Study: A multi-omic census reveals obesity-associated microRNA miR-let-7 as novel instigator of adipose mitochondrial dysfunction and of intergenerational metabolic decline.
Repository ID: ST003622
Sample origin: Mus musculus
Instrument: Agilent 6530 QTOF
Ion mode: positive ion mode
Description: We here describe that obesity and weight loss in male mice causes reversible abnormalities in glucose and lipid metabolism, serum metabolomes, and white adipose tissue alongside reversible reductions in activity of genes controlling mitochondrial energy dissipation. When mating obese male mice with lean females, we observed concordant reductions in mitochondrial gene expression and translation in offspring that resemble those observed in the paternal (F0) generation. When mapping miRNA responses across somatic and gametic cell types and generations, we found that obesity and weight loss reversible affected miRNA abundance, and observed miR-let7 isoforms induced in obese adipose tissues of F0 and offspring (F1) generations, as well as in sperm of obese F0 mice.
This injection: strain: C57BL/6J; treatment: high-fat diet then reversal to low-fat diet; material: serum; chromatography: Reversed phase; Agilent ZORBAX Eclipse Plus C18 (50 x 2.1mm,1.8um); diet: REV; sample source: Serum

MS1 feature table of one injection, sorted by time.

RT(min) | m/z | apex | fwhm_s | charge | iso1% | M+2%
0.87 | 180.894 | 4.0e3 | 1 | - | - | -
0.87 | 272.944 | 2.4e3 | 2 | - | - | -
0.88 | 259.063 | 3.3e3 | 3 | - | - | -
0.88 | 384.858 | 2.3e3 | 2 | - | - | -
0.88 | 520.832 | 2.3e3 | 2 | - | - | -
0.88 | 588.821 | 2.2e3 | 1 | - | - | -
0.88 | 408.918 | 1.4e3 | 1 | - | - | -
0.88 | 476.906 | 1.1e3 | 1 | - | - | -
0.88 | 958.771 | 9.0e2 | 1 | - | - | -
0.89 | 1048.755 | 3.6e3 | 2 | - | - | -
0.89 | 174.938 | 3.3e3 | 2 | - | - | -
0.89 | 106.950 | 3.3e3 | 2 | - | - | -
0.89 | 395.038 | 2.9e3 | 2 | - | - | -
0.89 | 514.876 | 2.8e3 | 1 | - | - | -
0.89 | 531.011 | 2.5e3 | 2 | - | - | -
0.89 | 463.025 | 2.5e3 | 2 | - | - | -
0.89 | 599.002 | 1.9e3 | 2 | - | - | -
0.89 | 802.957 | 1.6e3 | 1 | - | - | -
0.89 | 177.060 | 1.5e3 | 3 | - | - | -
0.89 | 854.806 | 1.5e3 | 1 | - | - | -
0.89 | 122.925 | 8.4e2 | 3 | - | - | -
0.89 | 258.900 | 8.3e2 | 1 | - | - | -
0.89 | 446.886 | 4.2e3 | 2 | - | - | -
0.89 | 244.925 | 1.5e3 | 2 | - | - | -
0.90 | 354.894 | 3.1e3 | 1 | - | - | -
0.90 | 694.835 | 1.9e3 | 1 | - | - | -
0.90 | 342.869 | 4.0e3 | 2 | - | - | -
0.90 | 412.853 | 3.4e3 | 1 | - | - | -
0.90 | 538.798 | 2.9e3 | 1 | - | - | -
0.90 | 344.866 | 2.9e3 | 1 | - | - | -
0.90 | 536.800 | 2.7e3 | 1 | - | - | -
0.90 | 470.813 | 2.6e3 | 1 | - | - | -
0.90 | 276.879 | 2.5e3 | 3 | - | - | -
0.90 | 148.934 | 2.4e3 | 3 | - | - | -
0.90 | 353.129 | 1.3e3 | 1 | - | - | -
0.91 | 402.823 | 3.6e3 | 1 | - | - | -
0.91 | 274.883 | 3.2e3 | 2 | - | - | -
0.91 | 400.826 | 3.1e3 | 2 | - | - | -
0.91 | 334.837 | 2.2e3 | 3 | - | - | -
0.91 | 332.841 | 2.0e3 | 2 | - | - | -
0.91 | 586.729 | 1.9e3 | 2 | - | - | -
0.91 | 458.786 | 1.7e3 | 2 | - | - | -
0.91 | 712.673 | 1.6e3 | 1 | - | - | -
0.91 | 207.050 | 1.3e3 | 3 | - | - | -
0.91 | 714.673 | 1.2e3 | 1 | - | - | -
0.91 | 150.932 | 1.1e3 | 2 | - | - | -
0.91 | 656.712 | 1.0e3 | 1 | - | - | -
0.91 | 404.822 | 8.8e2 | 1 | - | - | -
0.91 | 427.148 | 7.4e2 | 3 | - | - | -
0.91 | 336.836 | 7.1e2 | 2 | - | - | -
0.91 | 474.763 | 6.7e2 | 2 | - | - | -
0.91 | 264.853 | 2.9e3 | 3 | - | - | -
0.91 | 392.795 | 2.9e3 | 2 | - | - | -
0.91 | 324.810 | 2.1e3 | 3 | - | - | -
0.91 | 140.904 | 1.9e3 | 13 | - | - | -
0.91 | 394.792 | 1.9e3 | 2 | - | - | -
0.91 | 460.783 | 1.8e3 | 2 | - | - | -
0.91 | 450.754 | 1.6e3 | 2 | - | - | -
0.91 | 518.744 | 1.5e3 | 2 | - | - | -
0.91 | 508.712 | 1.4e3 | 2 | - | - | -
0.91 | 268.848 | 1.3e3 | 2 | - | - | -
0.91 | 452.753 | 1.3e3 | 2 | - | - | -
0.91 | 520.735 | 1.2e3 | 2 | - | - | -
0.91 | 510.713 | 9.9e2 | 2 | - | - | -
0.92 | 266.850 | 3.1e3 | 3 | - | - | -
0.92 | 152.068 | 1.5e3 | 2 | - | - | -
0.92 | 440.728 | 1.3e3 | 3 | - | - | -
0.92 | 384.767 | 1.2e3 | 2 | - | - | -
0.92 | 566.672 | 1.2e3 | 2 | - | - | -
0.92 | 634.663 | 9.9e2 | 2 | - | - | -
0.92 | 211.141 | 3.3e3 | 2 | - | - | -
0.92 | 189.161 | 1.9e3 | 3 | - | - | -
0.92 | 322.813 | 1.6e3 | 2 | - | - | -
0.92 | 448.755 | 1.3e3 | 2 | - | - | -
0.92 | 380.768 | 1.1e3 | 2 | - | - | -
0.93 | 348.080 | 2.7e3 | 2 | - | - | -
0.93 | 112.896 | 1.4e3 | 4 | - | - | -
0.93 | 179.090 | 7.4e2 | 2 | - | - | -
0.94 | 213.074 | 1.3e3 | 2 | - | - | -
0.94 | 442.726 | 1.1e3 | 2 | - | - | -
0.94 | 408.771 | 8.8e2 | 3 | - | - | -
0.94 | 114.893 | 8.0e2 | 8 | - | - | -
0.94 | 500.681 | 7.6e2 | 2 | - | - | -
0.94 | 298.066 | 7.1e2 | 2 | - | - | -
0.95 | 271.041 | 1.5e3 | 2 | - | - | -
0.95 | 98.919 | 2.4e3 | 12 | - | - | -
0.95 | 164.030 | 1.9e3 | 3 | - | - | -
0.95 | 434.693 | 1.5e3 | 5 | - | - | -
0.95 | 227.946 | 1.2e3 | 4 | - | - | -
0.95 | 846.584 | 1.0e3 | 3 | - | - | -
0.95 | 848.582 | 1.0e3 | 4 | - | - | -
0.95 | 60.081 | 9.6e2 | 4 | - | - | -
0.95 | 155.042 | 8.8e2 | 2 | - | - | -
0.95 | 249.003 | 8.6e2 | 3 | - | - | -
0.95 | 482.828 | 7.8e2 | 3 | - | - | -
0.95 | 802.417 | 7.6e2 | 5 | - | - | -
0.95 | 784.635 | 7.4e2 | 3 | - | - | -
0.95 | 345.859 | 7.1e2 | 8 | - | - | -
0.96 | 494.842 | 4.1e3 | 7 | - | - | -
0.96 | 376.928 | 3.9e3 | 8 | - | - | -
0.96 | 148.004 | 3.9e3 | 3 | - | - | -
0.96 | 254.824 | 3.5e3 | 10 | - | - | -
0.96 | 169.986 | 3.3e3 | 7 | - | - | -
0.96 | 138.906 | 2.8e3 | 13 | - | - | -
0.96 | 258.820 | 2.6e3 | 7 | - | - | -
0.96 | 314.780 | 2.4e3 | 8 | - | - | -
0.96 | 430.697 | 2.3e3 | 8 | - | - | -
0.96 | 432.693 | 2.0e3 | 5 | - | - | -
0.96 | 214.058 | 1.9e3 | 3 | - | - | -
0.96 | 152.033 | 1.8e3 | 1 | - | - | -
0.96 | 488.656 | 1.6e3 | 3 | - | - | -
0.96 | 370.742 | 1.6e3 | 8 | - | - | -
0.96 | 88.076 | 1.4e3 | 2 | - | - | -
0.96 | 548.611 | 1.4e3 | 8 | - | - | -
0.96 | 151.048 | 1.3e3 | 4 | - | - | -
0.96 | 390.711 | 1.2e3 | 4 | - | - | -
0.96 | 510.816 | 1.2e3 | 7 | - | - | -
0.96 | 316.780 | 1.1e3 | 10 | - | - | -
0.96 | 84.045 | 1.1e3 | 2 | - | - | -
0.96 | 546.616 | 1.1e3 | 4 | - | - | -
0.96 | 428.698 | 1.1e3 | 6 | - | - | -
0.96 | 178.058 | 1.0e3 | 5 | - | - | -
0.96 | 492.649 | 1.0e3 | 1 | - | - | -
0.96 | 844.591 | 1.0e3 | 3 | - | - | -
0.96 | 782.444 | 9.9e2 | 5 | - | - | -
0.96 | 550.607 | 9.1e2 | 7 | - | - | -
0.96 | 332.751 | 8.8e2 | 2 | - | - | -
0.96 | 902.551 | 8.7e2 | 3 | - | - | -
0.96 | 562.590 | 8.0e2 | 6 | - | - | -
0.96 | 350.049 | 8.0e2 | 3 | - | - | -
0.96 | 101.071 | 7.2e2 | 1 | - | - | -
0.96 | 177.134 | 3.6e3 | 2 | - | - | -
0.96 | 127.039 | 2.7e3 | 3 | - | - | -
0.96 | 102.057 | 2.1e3 | 2 | - | - | -
0.96 | 74.061 | 1.9e3 | 2 | - | - | -
0.96 | 97.029 | 1.9e3 | 3 | - | - | -
0.96 | 163.061 | 1.7e3 | 2 | - | - | -
0.96 | 490.652 | 1.6e3 | 5 | - | - | -
0.96 | 186.073 | 1.3e3 | 11 | - | - | -
0.96 | 214.836 | 1.3e3 | 9 | - | - | -
0.96 | 285.903 | 1.2e3 | 3 | - | - | -
0.96 | 69.034 | 1.2e3 | 2 | - | - | -
0.96 | 376.730 | 1.1e3 | 3 | - | - | -
0.96 | 564.580 | 1.0e3 | 4 | - | - | -
0.96 | 343.864 | 1.0e3 | 3 | - | - | -
0.96 | 270.799 | 9.9e2 | 4 | - | - | -
0.96 | 672.708 | 9.5e2 | 5 | - | - | -
0.96 | 441.075 | 9.2e2 | 3 | - | - | -
0.96 | 142.049 | 8.8e2 | 2 | - | - | -
0.96 | 606.562 | 8.7e2 | 2 | - | - | -
0.96 | 185.961 | 8.2e2 | 3 | - | - | -
0.96 | 728.667 | 7.7e2 | 5 | - | - | -
0.96 | 788.624 | 6.9e2 | 2 | - | - | -
0.96 | 622.549 | 6.8e2 | 3 | - | - | -
0.97 | 292.198 | 3.5e3 | 4 | - | - | -
0.97 | 85.029 | 2.5e3 | 2 | - | - | -
0.97 | 263.009 | 2.5e3 | 6 | - | - | -
0.97 | 159.077 | 1.7e3 | 2 | - | - | -
0.97 | 126.022 | 1.6e3 | 2 | - | - | -
0.97 | 388.711 | 1.2e3 | 8 | - | - | -
0.97 | 670.715 | 1.1e3 | 5 | - | - | -
0.97 | 408.008 | 1.1e3 | 2 | - | - | -
0.97 | 552.801 | 9.9e2 | 7 | - | - | -
0.97 | 668.714 | 9.0e2 | 8 | - | - | -
0.97 | 98.984 | 8.6e2 | 3 | - | - | -
0.97 | 394.901 | 7.1e2 | 2 | - | - | -
0.97 | 906.538 | 7.0e2 | 8 | - | - | -
0.97 | 245.077 | 3.5e3 | 4 | - | - | -
0.97 | 492.845 | 2.6e3 | 8 | - | - | -
0.97 | 137.070 | 2.5e3 | 2 | - | - | -
0.97 | 374.735 | 2.0e3 | 8 | - | - | -
0.98 | 372.738 | 2.3e3 | 9 | - | - | -
0.98 | 103.041 | 1.4e3 | 7 | - | - | -
0.98 | 860.565 | 1.0e3 | 2 | - | - | -
0.98 | 504.630 | 9.2e2 | 3 | - | - | -
0.98 | 512.815 | 8.9e2 | 3 | - | - | -
0.98 | 235.163 | 8.8e2 | 6 | - | - | -
0.98 | 566.581 | 8.2e2 | 5 | - | - | -
0.99 | 151.144 | 2.1e3 | 2 | - | - | -
0.99 | 380.927 | 1.6e3 | 5 | - | - | -
0.99 | 316.775 | 1.2e3 | 5 | - | - | -
0.99 | 448.668 | 1.1e3 | 6 | - | - | -
0.99 | 450.662 | 8.8e2 | 4 | - | - | -
0.99 | 102.089 | 8.1e2 | 11 | - | - | -
0.99 | 200.071 | 2.7e3 | 2 | - | - | -
0.99 | 263.080 | 1.9e3 | 2 | - | - | -
0.99 | 471.058 | 1.5e3 | 4 | - | - | -
0.99 | 125.021 | 1.3e3 | 3 | - | - | -
0.99 | 612.754 | 1.1e3 | 7 | - | - | -
0.99 | 334.946 | 8.9e2 | 3 | - | - | -
0.99 | 492.653 | 7.4e2 | 7 | - | - | -
0.99 | 429.086 | 6.9e2 | 4 | - | - | -
1.00 | 83.022 | 3.7e3 | 4 | - | - | -
1.00 | 200.069 | 2.9e3 | 3 | - | - | -
1.00 | 301.174 | 1.6e3 | 3 | - | - | -
1.00 | 323.000 | 1.5e3 | 4 | - | - | -
1.00 | 157.095 | 1.4e3 | 2 | - | - | -
1.00 | 334.122 | 1.1e3 | 2 | - | - | -
1.00 | 172.030 | 8.8e2 | 3 | - | - | -
1.00 | 287.904 | 6.9e2 | 6 | - | - | -
